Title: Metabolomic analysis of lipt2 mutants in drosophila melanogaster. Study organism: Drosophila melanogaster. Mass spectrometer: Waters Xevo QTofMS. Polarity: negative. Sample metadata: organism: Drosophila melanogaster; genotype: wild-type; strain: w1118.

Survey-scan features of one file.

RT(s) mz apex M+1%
232 119.035 3.3e1 -
235 142.974 2.4e1 -
239 127.002 6.4e1 -
241 202.990 4.0e1 -
246 133.014 1.1e3 6
246 662.106 5.7e2 -
246 540.057 1.6e2 -
247 115.003 1.8e2 6
253 217.003 9.6e1 -
253 112.986 1.8e1 -
254 142.973 2.0e1 -
258 147.030 1.8e1 -
265 119.035 3.3e1 -
267 156.992 6.3e1 -
271 202.991 4.4e1 -
271 112.986 3.5e2 -
271 68.997 7.7e1 -
271 142.976 2.0e1 -
276 142.973 1.8e1 -
282 130.051 5.9e1 -
282 272.010 1.7e1 -
283 174.041 2.3e3 8
283 114.020 9.4e1 -
283 371.073 3.7e1 -
283 88.041 3.1e1 -
285 142.977 1.6e1 -
287 188.973 1.5e1 -
288 202.985 3.2e1 -
290 240.973 1.7e1 -
292 202.990 3.3e1 -
293 174.045 1.8e1 -
293 168.838 1.7e1 -
294 119.038 2.6e1 -
294 172.833 1.9e1 -
295 145.016 3.0e2 7
295 101.025 1.3e2 -
295 117.019 5.9e1 -
295 170.837 2.2e1 -
295 118.921 1.8e1 -
295 115.004 3.0e2 -
